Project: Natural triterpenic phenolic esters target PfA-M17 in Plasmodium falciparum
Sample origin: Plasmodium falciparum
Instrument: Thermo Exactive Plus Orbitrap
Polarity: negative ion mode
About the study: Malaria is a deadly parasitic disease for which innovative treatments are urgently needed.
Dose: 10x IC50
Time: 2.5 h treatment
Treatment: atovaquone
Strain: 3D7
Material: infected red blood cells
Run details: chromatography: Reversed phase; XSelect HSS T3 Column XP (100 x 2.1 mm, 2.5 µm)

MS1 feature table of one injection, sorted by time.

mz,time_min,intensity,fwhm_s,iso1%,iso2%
349.054,7.51,8.7e5,8,13,-
158.118,7.51,7.6e5,23,10,-
193.035,7.51,7.2e5,11,8,-
261.028,7.51,7.2e5,11,-,-
141.092,7.52,8.4e5,17,-,-
100.933,7.52,5.3e5,39,-,-
121.031,7.53,6.0e5,27,-,-
204.124,7.55,7.2e5,9,11,-
153.103,7.57,9.0e5,8,10,-
141.017,7.58,3.7e6,4,-,-
402.092,7.58,2.2e6,8,14,-
96.968,7.58,5.9e5,3,-,-
326.989,7.61,2.6e6,9,6,2
141.017,7.64,4.3e6,9,5,1
217.003,7.64,1.4e6,19,7,-
150.056,7.66,1.0e6,5,8,-
285.255,7.66,5.2e5,4,19,-
288.218,7.67,6.4e5,5,16,24
132.946,7.68,3.2e6,3,-,-
289.213,7.68,1.1e6,5,14,-
264.173,7.69,1.1e6,5,14,31
153.868,7.71,1.0e6,7,-,-
155.866,7.71,6.2e5,6,-,-
197.808,7.72,2.5e6,6,-,-
272.089,7.72,2.3e6,7,11,1
195.811,7.72,1.9e6,6,-,-
154.928,7.72,1.8e6,8,-,-
132.946,7.73,5.0e6,2,-,-
229.083,7.73,7.1e5,15,-,-
156.925,7.74,5.8e5,8,-,-
319.043,7.77,2.3e6,7,9,-
214.113,7.79,3.8e6,7,10,68
134.943,7.79,1.7e6,11,-,-
177.040,7.79,7.3e5,17,-,-
290.965,7.79,6.1e5,5,-,-
265.169,7.80,3.0e6,7,-,-
228.965,7.80,1.7e6,5,3,31
267.166,7.80,9.4e5,7,16,-
366.960,7.80,8.3e5,5,-,-
440.997,7.81,7.7e5,3,7,-
201.802,7.81,5.3e5,7,-,-
206.983,7.82,3.7e6,5,3,34
134.895,7.82,2.3e6,2,-,-
282.989,7.82,7.6e5,4,4,4
136.892,7.82,6.9e5,3,-,-
316.216,7.82,5.7e5,5,19,37
193.815,7.82,5.3e5,4,-,-
250.158,7.82,1.1e6,5,12,35
171.003,7.83,9.8e5,5,-,-
270.139,7.83,8.7e5,5,13,68
286.134,7.83,6.4e5,5,16,65
89.024,7.84,8.9e5,2,-,-
174.956,7.84,8.4e5,52,-,-
132.946,7.85,2.3e6,2,-,-
87.045,7.86,4.6e6,3,-,-
87.045,7.88,5.1e6,7,-,-
177.040,7.88,1.5e6,6,-,-
125.001,7.88,1.1e6,2,-,-
326.065,7.88,8.0e5,6,14,31
229.011,7.89,5.2e6,7,6,2
126.998,7.89,6.2e5,2,-,-
90.027,7.90,2.4e6,2,-,-
289.033,7.91,1.4e6,5,8,2
322.044,7.91,1.0e6,5,12,-
125.001,7.92,4.5e6,2,4,40
125.001,7.93,4.9e6,6,3,37
90.027,7.93,4.5e6,5,1,1
259.022,7.93,3.4e6,2,-,-
125.001,7.95,4.7e6,3,4,1
87.045,7.97,4.3e6,6,-,-
92.928,8.04,6.7e5,22,-,-
261.157,8.04,5.2e5,11,-,-
290.088,8.05,5.2e5,8,10,-
119.035,8.06,8.7e5,8,-,-
92.928,8.07,7.3e5,2,-,-
157.025,8.10,1.3e6,2,-,-
233.078,8.12,1.7e6,6,8,1
113.036,8.12,8.0e5,2,-,-
203.067,8.12,6.8e5,5,10,-
260.154,8.13,4.1e6,21,13,1
211.001,8.14,1.3e6,2,-,-
168.991,8.15,7.9e5,7,4,-
203.067,8.16,5.7e5,4,-,-
113.036,8.17,5.2e6,4,4,-
193.002,8.17,5.2e5,5,6,29
113.036,8.18,5.2e6,4,4,-
158.028,8.18,2.6e6,5,-,-
195.811,8.18,1.4e6,12,-,-
315.058,8.18,1.1e6,4,11,-
128.035,8.19,7.3e5,10,-,-
110.985,8.20,4.4e6,3,-,-
246.978,8.20,2.4e6,6,6,32
370.010,8.20,2.0e6,6,14,34
211.001,8.21,2.7e6,6,6,2
119.035,8.22,9.4e5,9,-,-
334.033,8.23,1.0e6,9,12,-
269.018,8.23,8.9e5,5,7,-
144.030,8.23,8.1e5,2,-,-
146.962,8.24,5.2e6,3,-,-
126.020,8.24,7.8e5,2,-,-
144.030,8.25,3.5e6,2,-,-
141.017,8.25,9.8e5,2,-,-
146.962,8.26,4.7e6,4,1,41
197.808,8.26,4.4e6,5,2,49
195.811,8.26,3.8e6,4,2,1
222.978,8.27,3.4e6,4,2,2
155.002,8.27,3.1e6,9,3,4
164.012,8.27,2.9e6,4,7,42
129.038,8.27,2.8e6,4,3,-
208.962,8.27,1.5e6,5,-,-
168.944,8.27,1.2e6,6,-,-
122.976,8.27,1.0e6,5,-,-
126.020,8.28,3.1e6,4,6,4
134.894,8.28,2.3e6,9,-,-
226.145,8.28,1.6e6,46,-,-
136.891,8.28,6.2e5,23,-,-
96.970,8.29,4.0e6,4,-,-
164.012,8.29,3.5e6,5,6,35
129.038,8.29,3.3e6,5,2,-
240.028,8.29,1.7e6,4,6,-
103.040,8.29,1.1e6,3,-,-
204.092,8.30,1.0e6,42,-,-
103.040,8.34,1.5e6,3,-,-
287.052,8.34,8.3e5,5,12,-
96.970,8.35,5.1e6,5,-,-
321.231,8.35,5.3e5,26,19,-
141.017,8.37,5.2e6,4,-,-
132.946,8.37,1.3e6,28,-,-
92.928,8.39,1.2e6,24,-,-
103.040,8.42,1.9e6,7,-,-
116.972,8.43,1.2e6,17,-,-
134.895,8.47,1.8e6,12,-,-
267.065,8.47,1.4e6,13,9,4
249.055,8.48,4.0e6,6,8,5
103.040,8.49,2.0e6,2,-,-
239.059,8.50,1.5e6,7,13,34
215.032,8.55,5.3e5,10,6,-
211.074,8.59,1.9e6,26,10,-
216.092,8.59,1.7e6,25,-,-
116.972,8.59,1.4e6,9,-,-
92.928,8.59,1.3e6,8,-,-
218.089,8.59,1.1e6,21,-,-
217.003,8.59,1.0e6,23,-,-
94.925,8.59,8.8e5,26,-,-
154.928,8.59,8.6e5,24,-,-
197.040,8.59,5.9e5,27,9,-
118.969,8.59,5.1e5,24,-,-
103.040,8.60,2.3e6,2,-,-
284.155,8.60,7.7e5,26,-,-
156.991,8.60,6.2e5,24,5,-
116.893,8.61,1.4e6,3,-,-
114.895,8.62,1.4e6,3,-,-
223.020,8.62,9.7e5,21,-,-
283.070,8.63,1.8e6,6,9,31
127.001,8.63,6.4e5,20,-,-
307.079,8.63,6.2e5,2,-,-
118.890,8.64,5.3e5,5,-,-
116.893,8.65,2.0e6,3,-,-
119.035,8.67,1.1e6,31,-,-
103.040,8.69,2.8e6,9,-,-
307.074,8.70,9.8e5,3,-,-
100.040,8.71,8.7e5,20,-,-
342.053,8.71,6.6e5,12,11,34
307.075,8.72,1.1e6,11,-,-
253.059,8.72,6.2e5,9,-,-
217.083,8.73,1.8e6,9,9,-
226.145,8.74,1.1e6,2,-,-
141.092,8.74,1.0e6,37,-,-
119.035,8.76,9.6e5,2,-,-
103.040,8.77,2.9e6,2,-,-
306.085,8.78,1.5e6,9,11,-
306.069,8.80,1.4e6,11,-,-
328.058,8.83,3.0e6,13,11,4
404.053,8.83,9.3e5,14,11,5
364.035,8.85,5.9e5,7,11,33
119.035,8.87,1.1e6,44,-,-
132.946,8.87,6.0e5,25,-,-
128.035,8.87,5.3e5,24,-,-
103.040,8.88,3.8e6,2,-,-
200.098,8.88,1.1e6,17,10,67
96.970,8.89,4.7e6,3,-,-
103.040,8.90,4.0e6,11,-,-
160.061,8.91,2.3e6,7,7,-
213.071,8.93,7.3e5,24,-,-
195.043,8.94,1.9e6,25,8,33
134.895,8.94,8.6e5,19,-,-
218.090,8.94,6.7e5,8,11,19
94.925,8.94,6.4e5,20,-,-
216.092,8.95,1.0e6,20,-,-
284.155,8.95,6.5e5,22,15,66
211.074,8.97,2.3e6,24,9,-
116.972,8.97,1.9e6,9,-,-
92.928,8.98,1.1e6,20,-,-
116.928,9.00,1.0e6,18,-,-
118.969,9.00,7.1e5,21,-,-
103.040,9.01,4.7e6,9,-,-
160.998,9.01,1.1e6,21,-,-
116.972,9.02,2.0e6,3,-,-
154.928,9.02,1.2e6,21,-,-
127.001,9.05,1.3e6,16,4,-
